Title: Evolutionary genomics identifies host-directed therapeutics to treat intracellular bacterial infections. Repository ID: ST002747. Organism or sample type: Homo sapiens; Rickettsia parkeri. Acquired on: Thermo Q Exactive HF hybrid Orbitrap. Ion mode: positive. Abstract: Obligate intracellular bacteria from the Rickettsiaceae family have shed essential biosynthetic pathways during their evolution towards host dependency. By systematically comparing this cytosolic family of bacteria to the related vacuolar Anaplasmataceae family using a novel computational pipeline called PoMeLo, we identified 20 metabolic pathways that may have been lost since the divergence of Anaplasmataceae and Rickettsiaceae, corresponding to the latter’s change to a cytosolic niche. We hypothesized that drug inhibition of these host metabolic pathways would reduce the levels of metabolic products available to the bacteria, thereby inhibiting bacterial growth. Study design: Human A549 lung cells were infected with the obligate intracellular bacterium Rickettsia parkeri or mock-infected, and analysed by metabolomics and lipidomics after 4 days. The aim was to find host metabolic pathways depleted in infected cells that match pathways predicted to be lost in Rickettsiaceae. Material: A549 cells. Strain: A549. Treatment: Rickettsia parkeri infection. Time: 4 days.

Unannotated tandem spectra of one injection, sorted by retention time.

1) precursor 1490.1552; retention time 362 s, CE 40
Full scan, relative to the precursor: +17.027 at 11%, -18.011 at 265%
(104.108,2);
(125.000,20);
(184.073,100);
(720.591,1);
(744.591,4);
(746.606,31)

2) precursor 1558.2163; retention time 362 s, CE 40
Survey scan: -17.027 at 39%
(125.000,21);
(184.035,1);
(184.074,100);
(185.077,6);
(198.089,1);
(746.607,11);
(747.609,11);
(812.617,6);
(813.620,7)

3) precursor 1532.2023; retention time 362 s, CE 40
(125.000,20);
(184.074,100);
(185.077,2);
(198.090,1);
(746.607,18);
(747.613,2);
(786.603,10);
(1532.203,14)

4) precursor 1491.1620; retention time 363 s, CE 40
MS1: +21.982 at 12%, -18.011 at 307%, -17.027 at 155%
(104.108,2);
(125.000,19);
(184.073,100);
(185.077,4);
(744.592,1);
(745.594,1);
(746.607,24);
(747.610,11)

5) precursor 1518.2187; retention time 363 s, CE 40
(125.000,21);
(184.035,1);
(184.073,100);
(185.077,2);
(198.089,1);
(746.607,14);
(747.610,2);
(772.622,15);
(1518.221,12)

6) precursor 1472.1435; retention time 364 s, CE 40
(104.108,2);
(125.000,19);
(184.074,100);
(185.077,7);
(746.607,20);
(747.610,20)

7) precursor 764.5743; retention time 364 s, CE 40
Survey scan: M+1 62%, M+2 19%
(60.082,10);
(102.128,100);
(184.074,2);
(387.290,2)

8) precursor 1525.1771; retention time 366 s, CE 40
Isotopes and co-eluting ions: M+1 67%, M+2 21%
(125.000,20);
(184.074,100);
(185.077,7);
(746.608,3);
(747.610,3);
(772.622,14);
(773.625,13)

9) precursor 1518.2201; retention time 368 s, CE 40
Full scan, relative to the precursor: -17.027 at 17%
(125.000,20);
(184.073,100);
(185.077,2);
(198.089,2);
(746.606,16);
(747.610,1);
(772.622,16);
(773.626,1);
(1518.221,14)

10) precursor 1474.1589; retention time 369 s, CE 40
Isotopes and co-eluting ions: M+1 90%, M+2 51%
(104.108,2);
(125.000,20);
(184.073,100);
(629.551,1);
(630.554,2);
(746.607,2);
(772.622,32)

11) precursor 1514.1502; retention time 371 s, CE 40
(104.108,2);
(125.000,19);
(184.034,1);
(184.073,100);
(762.601,25);
(812.617,14)

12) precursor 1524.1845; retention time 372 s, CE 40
(125.000,20);
(184.074,100);
(184.113,1);
(185.077,7);
(630.554,1);
(762.602,9);
(763.605,9);
(772.622,10);
(773.625,10)

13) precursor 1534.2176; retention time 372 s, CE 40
(125.000,21);
(184.074,100);
(184.113,1);
(185.077,7);
(198.089,1);
(641.551,1);
(642.554,1);
(746.607,3);
(747.609,3);
(762.602,5);
(763.606,5);
(772.622,8);
(773.626,9);
(788.618,1);
(789.620,2)

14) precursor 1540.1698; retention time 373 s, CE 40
(125.000,20);
(184.074,100);
(184.113,1);
(185.077,6);
(762.601,1);
(763.605,1);
(788.617,16);
(789.620,17);
(812.619,1);
(813.620,1)

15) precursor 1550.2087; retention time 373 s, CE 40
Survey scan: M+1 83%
(125.000,21);
(184.073,100);
(184.112,1);
(185.077,1);
(198.089,1);
(762.602,16);
(788.617,16);
(798.637,3);
(1550.213,17)

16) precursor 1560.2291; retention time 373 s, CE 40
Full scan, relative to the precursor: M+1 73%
(125.000,22);
(184.074,100);
(185.077,3);
(198.089,1);
(762.602,3);
(763.604,1);
(772.622,13);
(788.617,8);
(789.621,2);
(798.637,5);
(1560.232,13)

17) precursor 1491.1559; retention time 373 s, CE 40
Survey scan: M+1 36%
(104.108,2);
(125.000,20);
(184.074,100);
(184.114,1);
(185.077,7);
(762.602,10);
(763.605,10);
(788.617,10);
(789.621,11)

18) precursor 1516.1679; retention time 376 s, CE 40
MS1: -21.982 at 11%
(125.000,20);
(184.074,100);
(762.600,1);
(788.617,33);
(789.622,1)

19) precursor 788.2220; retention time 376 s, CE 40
(60.082,6);
(71.074,3);
(86.097,27);
(98.985,3);
(104.108,2);
(125.000,18);
(184.074,100);
(184.114,1)

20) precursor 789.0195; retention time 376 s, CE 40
(60.082,7);
(71.074,3);
(86.097,31);
(98.985,3);
(104.108,2);
(125.000,22);
(184.074,100);
(184.113,1)

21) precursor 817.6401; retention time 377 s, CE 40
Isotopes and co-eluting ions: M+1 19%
(60.082,8);
(61.085,1);
(71.074,4);
(81.071,1);
(86.097,34);
(87.100,9);
(98.985,3);
(104.108,3);
(125.000,24);
(126.004,3);
(127.005,4);
(184.074,100);
(185.077,32);
(186.078,21);
(187.081,2);
(632.572,2);
(817.644,2)

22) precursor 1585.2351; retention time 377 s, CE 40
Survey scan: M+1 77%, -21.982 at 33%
(125.000,22);
(184.074,100);
(185.077,6);
(198.089,1);
(788.617,11);
(789.621,10);
(796.622,7);
(797.626,7);
(1585.237,11)

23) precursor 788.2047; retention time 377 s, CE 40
(60.082,5);
(71.074,2);
(86.097,25);
(98.985,2);
(104.108,2);
(125.000,16);
(184.074,100)

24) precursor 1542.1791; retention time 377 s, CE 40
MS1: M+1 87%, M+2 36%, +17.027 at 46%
(125.000,19);
(184.035,1);
(184.074,100);
(185.077,3);
(788.617,28);
(789.620,6);
(790.623,3);
(814.633,4)

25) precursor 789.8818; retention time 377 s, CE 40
(60.082,6);
(71.074,3);
(86.097,28);
(87.100,4);
(98.985,3);
(104.108,2);
(125.000,21);
(184.074,100);
(185.077,13)

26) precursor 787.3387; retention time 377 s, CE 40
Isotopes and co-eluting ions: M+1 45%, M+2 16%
(60.082,7);
(71.074,4);
(86.097,28);
(87.101,5);
(98.985,3);
(104.108,2);
(125.000,22);
(126.004,2);
(184.074,100);
(185.077,18);
(186.078,5)

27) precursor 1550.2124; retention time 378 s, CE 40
(125.000,22);
(184.074,100);
(185.077,7);
(198.089,1);
(301.786,1);
(762.604,8);
(763.605,7);
(788.618,8);
(789.621,9)

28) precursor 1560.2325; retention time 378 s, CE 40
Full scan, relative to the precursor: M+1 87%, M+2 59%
(125.000,22);
(184.074,100);
(185.077,4);
(198.089,1);
(771.613,1);
(772.622,15);
(788.618,11);
(789.621,5);
(790.623,2);
(1560.231,12)

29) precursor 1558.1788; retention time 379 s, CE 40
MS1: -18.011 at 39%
(125.000,21);
(184.074,100);
(770.606,2);
(788.617,37);
(789.620,1)

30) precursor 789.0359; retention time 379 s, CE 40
(60.082,7);
(71.074,4);
(86.097,34);
(98.985,4);
(104.108,3);
(125.000,25);
(184.074,100)

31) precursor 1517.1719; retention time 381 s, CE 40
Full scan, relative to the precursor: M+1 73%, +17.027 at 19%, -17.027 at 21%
(125.000,20);
(184.074,100);
(184.114,1);
(185.077,7);
(301.798,1);
(788.617,19);
(789.620,21)

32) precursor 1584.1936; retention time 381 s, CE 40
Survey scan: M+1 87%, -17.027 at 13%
(125.000,21);
(184.073,100);
(184.113,1);
(788.617,8);
(796.622,2);
(814.633,26)

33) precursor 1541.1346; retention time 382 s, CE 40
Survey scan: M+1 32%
(107.086,6);
(109.102,5);
(117.070,1);
(119.086,2);
(121.102,5);
(123.117,2);
(125.000,2);
(131.086,3);
(135.117,2);
(145.101,2);
(184.074,12);
(205.195,2);
(271.242,1);
(310.311,2);
(332.295,3);
(341.305,18);
(342.309,6);
(629.551,100);
(630.554,91);
(631.551,1);
(770.571,4);
(771.574,4)

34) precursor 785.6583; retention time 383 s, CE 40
(60.082,6);
(71.074,3);
(86.097,27);
(87.100,1);
(98.985,3);
(104.108,2);
(125.000,20);
(184.074,100);
(185.077,4)

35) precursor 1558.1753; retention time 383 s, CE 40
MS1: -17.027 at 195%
(125.000,20);
(184.074,100);
(184.114,1);
(760.621,2);
(788.617,31);
(798.637,2)

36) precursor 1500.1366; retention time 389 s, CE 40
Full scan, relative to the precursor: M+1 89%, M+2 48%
(105.071,2);
(107.086,4);
(109.102,5);
(111.117,1);
(121.102,5);
(123.117,2);
(135.117,3);
(184.074,3);
(266.285,3);
(279.268,1);
(294.316,1);
(308.295,3);
(363.290,13);
(364.261,14);
(391.321,32);
(392.291,7);
(514.331,1);
(605.551,100);
(606.555,3);
(613.556,9);
(746.574,3);
(754.575,6)

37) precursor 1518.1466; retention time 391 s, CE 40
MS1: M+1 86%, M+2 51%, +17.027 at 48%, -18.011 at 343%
(107.086,2);
(109.102,5);
(111.118,1);
(121.102,3);
(123.117,2);
(125.000,21);
(135.117,3);
(149.133,1);
(184.074,100);
(185.077,6);
(308.295,2);
(339.289,1);
(605.552,35);
(606.555,30);
(631.567,40);
(632.571,38);
(746.601,2);
(747.597,2);
(772.622,15);
(773.627,18)

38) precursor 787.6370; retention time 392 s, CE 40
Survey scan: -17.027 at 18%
(60.082,6);
(71.074,3);
(86.097,27);
(87.101,3);
(98.985,2);
(104.108,2);
(125.000,19);
(184.074,100);
(185.077,11);
(787.640,1)

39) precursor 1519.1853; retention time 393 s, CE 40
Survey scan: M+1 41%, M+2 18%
(109.102,2);
(121.102,1);
(125.000,21);
(135.117,1);
(184.074,100);
(185.077,6);
(605.551,11);
(606.555,9);
(631.567,12);
(632.570,11);
(746.606,2);
(747.610,2);
(772.623,15);
(773.627,17)

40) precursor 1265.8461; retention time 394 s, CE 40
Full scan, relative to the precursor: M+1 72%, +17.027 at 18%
(93.071,2);
(95.086,3);
(96.081,4);
(107.086,1);
(121.029,5);
(167.034,2);
(197.045,2);
(252.269,8);
(264.269,100);
(265.274,1);
(274.092,7);
(282.279,10);
(292.103,4);
(368.389,2);
(602.625,2);
(614.625,13);
(616.640,2);
(632.635,47);
(633.640,1);
(794.688,14);
(956.742,8);
(1247.841,2)

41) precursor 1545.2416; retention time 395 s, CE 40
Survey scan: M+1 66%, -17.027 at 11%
(125.000,20);
(184.074,100);
(185.077,6);
(198.089,1);
(772.622,16);
(773.625,16);
(798.637,2);
(799.643,2);
(1545.241,10)

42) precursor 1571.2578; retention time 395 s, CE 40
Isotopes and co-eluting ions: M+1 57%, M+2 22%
(125.000,22);
(184.074,100);
(184.113,1);
(185.077,6);
(198.089,1);
(772.622,7);
(773.627,6);
(798.638,11);
(799.643,11);
(1571.259,11)

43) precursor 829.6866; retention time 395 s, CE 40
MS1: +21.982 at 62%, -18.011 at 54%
(60.082,6);
(71.074,3);
(86.097,28);
(98.985,3);
(104.108,3);
(125.000,21);
(184.074,100);
(185.077,4)

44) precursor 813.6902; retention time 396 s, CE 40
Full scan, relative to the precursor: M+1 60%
(60.082,6);
(71.074,3);
(86.097,28);
(87.100,1);
(98.985,3);
(104.108,2);
(125.000,21);
(184.034,1);
(184.074,100);
(185.077,4);
(301.785,1)

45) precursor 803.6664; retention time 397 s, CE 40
(60.082,6);
(71.074,3);
(86.097,29);
(87.101,2);
(98.985,3);
(104.108,2);
(125.000,20);
(184.034,1);
(184.074,100);
(185.077,7)

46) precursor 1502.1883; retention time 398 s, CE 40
(104.108,2);
(125.000,20);
(184.074,100);
(748.623,34)

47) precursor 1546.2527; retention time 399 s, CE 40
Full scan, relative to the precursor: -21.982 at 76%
(125.000,20);
(184.074,100);
(185.077,1);
(198.089,1);
(748.623,7);
(772.622,7);
(773.626,2);
(774.637,17);
(798.637,3);
(1546.252,13)

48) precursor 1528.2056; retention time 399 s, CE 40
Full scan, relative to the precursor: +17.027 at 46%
(125.000,19);
(184.074,100);
(185.077,2);
(363.289,1);
(631.567,2);
(632.570,2);
(633.576,1);
(748.623,7);
(772.622,2);
(773.625,3);
(774.638,25);
(775.640,1)

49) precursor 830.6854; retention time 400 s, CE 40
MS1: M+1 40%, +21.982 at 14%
(60.082,6);
(71.074,3);
(86.097,29);
(87.100,3);
(98.985,3);
(104.108,3);
(125.000,22);
(184.074,100);
(184.113,1);
(185.077,14);
(186.078,1)

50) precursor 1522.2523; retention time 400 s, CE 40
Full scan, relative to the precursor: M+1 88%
(125.000,20);
(184.073,100);
(184.113,1);
(185.077,2);
(198.089,2);
(748.622,16);
(749.625,2);
(774.638,16);
(775.638,1);
(1522.252,15)

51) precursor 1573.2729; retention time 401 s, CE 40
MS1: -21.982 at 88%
(125.000,22);
(184.074,100);
(185.077,6);
(198.090,2);
(774.638,11);
(775.641,10);
(798.638,5);
(799.642,5);
(800.648,1);
(1573.273,11)

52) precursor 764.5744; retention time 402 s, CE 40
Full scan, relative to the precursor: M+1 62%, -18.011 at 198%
(60.082,10);
(102.128,100);
(184.074,2)

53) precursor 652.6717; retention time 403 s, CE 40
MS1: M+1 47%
(88.113,100);
(282.280,2);
(310.312,2);
(565.565,1)

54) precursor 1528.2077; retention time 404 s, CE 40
(125.000,20);
(184.074,100);
(184.113,1);
(185.077,6);
(774.638,20);
(775.641,21)

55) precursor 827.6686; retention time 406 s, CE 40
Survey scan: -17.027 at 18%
(60.082,7);
(71.074,3);
(86.097,31);
(87.100,4);
(98.985,4);
(104.108,2);
(125.000,21);
(126.004,1);
(184.035,1);
(184.074,100);
(185.077,16);
(186.078,3);
(827.673,1)

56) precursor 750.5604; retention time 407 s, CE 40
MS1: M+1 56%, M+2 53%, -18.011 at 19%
(86.097,3);
(88.113,100);
(125.000,2);
(184.074,12);
(185.077,3);
(186.077,1)

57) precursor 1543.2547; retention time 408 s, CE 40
(125.000,17);
(184.035,1);
(184.074,100);
(813.685,12)

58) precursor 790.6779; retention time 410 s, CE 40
(60.082,6);
(71.074,3);
(86.097,29);
(87.101,2);
(98.985,3);
(104.108,2);
(125.000,20);
(184.074,100);
(185.077,8);
(186.078,6);
(605.551,1)

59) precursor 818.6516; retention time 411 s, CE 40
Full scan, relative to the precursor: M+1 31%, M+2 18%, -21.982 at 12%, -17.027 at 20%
(60.082,8);
(61.085,1);
(71.074,4);
(86.097,32);
(87.100,8);
(88.113,3);
(98.985,4);
(104.108,2);
(125.000,24);
(126.004,2);
(127.005,3);
(184.074,100);
(184.113,1);
(185.077,26);
(186.078,13);
(187.082,2);
(301.799,1);
(633.581,2);
(818.647,1)

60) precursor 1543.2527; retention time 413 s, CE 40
(125.000,17);
(184.074,100);
(185.077,7);
(813.685,5);
(814.688,6)
